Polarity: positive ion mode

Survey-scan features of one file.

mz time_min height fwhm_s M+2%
407.200 3.85 5.7e3 11 -
310.239 3.85 3.7e3 2 -
173.928 3.86 3.2e3 247 -
997.600 3.86 3.2e3 3 -
389.250 3.86 3.5e3 4 -
754.509 3.86 3.4e3 1 -
353.232 3.87 9.1e3 3 -
393.223 3.87 8.1e3 3 -
308.222 3.87 7.9e3 2 -
317.209 3.87 5.4e3 4 -
409.192 3.87 4.4e3 3 -
335.220 3.87 3.7e3 4 -
207.096 3.88 3.3e3 2 -
218.977 3.89 4.2e3 6 -
255.942 3.89 1.2e4 5 -
272.933 3.90 8.0e3 9 -
257.979 3.91 3.8e3 4 -
256.954 3.91 3.2e3 4 -
686.366 3.91 4.1e3 4 -
800.413 3.92 6.1e3 3 -
800.923 3.92 4.4e3 4 -
960.494 3.92 4.3e3 3 -
273.951 3.92 3.8e3 3 -
800.581 3.93 6.8e3 2 -
273.955 3.93 3.8e3 3 -
686.496 3.93 3.6e3 2 -
800.913 3.93 4.2e3 4 -
960.301 3.93 3.5e3 3 -
257.975 3.94 3.6e3 2 -
311.233 3.94 3.5e3 2 -
975.110 3.94 3.4e3 2 -
812.423 3.95 6.8e3 3 -
812.256 3.95 5.2e3 3 -
696.507 3.95 3.3e3 3 -
696.645 3.95 3.3e3 1 -
236.999 3.95 5.2e3 15 -
126.991 3.95 5.0e3 16 -
974.701 3.95 4.7e3 3 -
238.175 3.96 3.1e3 2 -
439.229 3.97 8.4e3 13 -
218.148 3.97 5.1e3 2 -
316.056 4.01 1.6e4 2 -
205.097 4.01 1.5e4 2 -
188.919 4.01 1.3e4 1 -
318.877 4.01 1.2e4 2 -
231.907 4.01 8.4e3 81 -
273.955 4.01 6.5e3 2 -
452.311 4.02 1.0e4 2 -
218.977 4.02 3.7e3 4 -
282.903 4.02 3.4e3 11 -
256.954 4.04 3.5e3 13 -
257.979 4.04 3.3e3 1 -
219.896 4.06 3.4e3 4 -
257.975 4.06 3.4e3 3 -
275.050 4.07 5.9e3 3 -
305.170 4.10 6.2e3 3 -
452.310 4.11 7.7e3 3 -
296.116 4.13 9.9e3 2 -
299.109 4.13 8.5e3 3 -
219.899 4.14 3.5e3 6 -
255.942 4.15 9.9e3 8 -
237.002 4.15 5.3e3 2 -
273.955 4.15 3.6e3 2 -
391.208 4.16 1.4e4 7 -
375.230 4.17 6.7e3 2 -
982.583 4.18 3.2e3 2 -
234.022 4.18 4.1e3 3 -
218.974 4.18 3.8e3 3 -
335.221 4.19 9.9e3 4 -
257.975 4.19 3.4e3 4 -
393.224 4.20 1.6e4 4 -
213.145 4.20 7.7e3 3 -
317.211 4.20 6.6e3 3 -
409.190 4.20 5.7e3 4 -
205.099 4.20 5.1e3 3 -
319.186 4.20 3.6e3 2 -
471.183 4.21 2.2e4 2 -
357.138 4.21 4.8e3 3 -
487.153 4.21 4.0e3 2 -
452.309 4.22 8.8e3 2 -
126.990 4.22 4.7e3 5 -
261.107 4.23 8.3e3 2 -
226.178 4.23 5.8e3 3 -
266.170 4.23 5.2e3 2 -
281.072 4.23 9.5e3 2 -
259.087 4.23 6.4e3 2 -
305.171 4.24 1.4e4 2 -
255.945 4.24 1.1e4 5 -
218.974 4.24 3.4e3 9 -
373.212 4.24 3.2e3 4 -
307.182 4.24 4.2e3 3 -
219.899 4.25 3.5e3 4 -
236.999 4.25 5.5e3 9 -
356.072 4.25 3.9e3 3 -
247.244 4.26 1.9e4 3 -
482.144 4.26 7.6e3 5 -
439.161 4.26 7.0e3 4 -
255.942 4.27 1.0e4 2 -
456.169 4.27 4.7e3 2 -
434.158 4.27 1.4e4 3 -
401.177 4.27 1.4e4 3 48
187.373 4.27 1.0e4 2 -
467.142 4.27 7.4e3 2 -
474.131 4.27 5.9e3 3 -
256.954 4.27 3.3e3 3 -
88.021 4.28 1.8e4 3 -
465.145 4.28 9.1e3 3 -
435.379 4.28 4.6e3 3 -
202.216 4.29 1.1e4 2 -
282.903 4.30 3.6e3 9 -
185.104 4.31 1.3e4 2 -
295.225 4.31 1.2e4 3 -
176.096 4.31 7.8e3 3 -
370.196 4.31 5.6e3 3 -
219.896 4.31 3.3e3 2 -
277.216 4.31 1.3e4 3 -
194.106 4.31 9.9e3 2 -
290.074 4.31 9.5e3 6 -
387.205 4.31 6.5e3 3 -
126.995 4.31 4.3e3 3 -
237.002 4.32 4.9e3 2 -
90.526 4.32 4.2e3 129 -
415.207 4.32 4.1e3 10 -
163.075 4.32 3.2e3 3 -
377.229 4.34 1.8e4 2 -
301.216 4.34 1.6e4 2 -
319.227 4.34 1.3e4 2 -
188.096 4.34 5.1e3 2 -
434.218 4.34 3.2e3 2 -
262.239 4.34 1.5e4 2 -
411.207 4.34 4.9e3 2 -
100.075 4.35 3.8e3 2 -
126.990 4.36 4.9e3 8 -
218.151 4.36 4.8e3 7 -
229.136 4.39 9.4e3 2 -
323.080 4.39 3.3e3 2 -
245.135 4.40 5.8e3 3 -
163.075 4.40 4.3e3 3 -
425.248 4.40 4.9e3 3 -
245.138 4.40 4.5e3 3 -
218.977 4.40 3.2e3 2 -
126.992 4.41 4.8e3 5 -
272.936 4.41 7.6e3 7 -
255.945 4.42 1.1e4 11 -
210.184 4.43 4.2e3 3 -
219.899 4.43 3.7e3 2 -
256.954 4.43 3.2e3 4 -
282.903 4.44 3.6e3 5 -
218.974 4.45 3.3e3 5 -
236.999 4.48 5.3e3 9 -
391.204 4.48 4.3e3 10 -
421.217 4.48 3.5e3 11 -
229.139 4.48 3.3e3 3 -
218.148 4.49 4.9e3 2 -
237.002 4.50 5.3e3 3 -
192.138 4.51 3.4e3 3 -
188.919 4.51 1.5e4 1 -
316.054 4.51 1.4e4 2 -
318.872 4.51 8.3e3 2 -
273.952 4.51 7.1e3 11 -
272.933 4.52 8.4e3 10 -
256.954 4.52 3.3e3 4 -
90.526 4.53 4.3e3 1 -
206.066 4.53 8.2e3 3 -
407.240 4.54 1.8e4 3 -
353.228 4.54 6.1e3 6 -
181.120 4.54 4.6e3 3 -
344.875 4.54 3.2e3 23 -
369.194 4.54 4.0e3 5 -
327.101 4.55 3.1e3 2 -
212.107 4.55 2.2e4 3 -
164.054 4.55 7.6e3 3 -
314.069 4.55 4.9e3 3 -
319.188 4.55 4.1e3 2 -
173.059 4.55 3.6e3 2 -
309.091 4.55 3.5e3 2 -
557.220 4.56 8.9e3 3 -
373.196 4.56 3.5e3 10 -
552.262 4.56 3.7e3 2 -
423.233 4.56 3.5e3 7 -
627.533 4.56 3.3e3 31 -
360.270 4.57 3.7e3 3 -
104.008 4.58 3.3e3 12 -
272.200 4.58 3.8e3 2 -
244.168 4.59 1.2e4 3 -
377.229 4.60 1.9e4 3 -
393.195 4.60 1.6e4 3 -
301.215 4.60 1.1e4 3 -
287.170 4.60 8.5e3 2 -
295.086 4.60 4.8e3 3 -
273.102 4.60 3.4e3 3 -
319.225 4.60 9.1e3 3 -
261.110 4.61 3.8e3 6 -
279.089 4.61 8.2e3 3 -
256.954 4.61 3.9e3 34 -
272.936 4.62 7.7e3 3 -
367.135 4.62 7.0e3 3 -
257.975 4.64 3.5e3 7 -
218.974 4.64 3.5e3 8 -
282.907 4.64 3.7e3 3 -
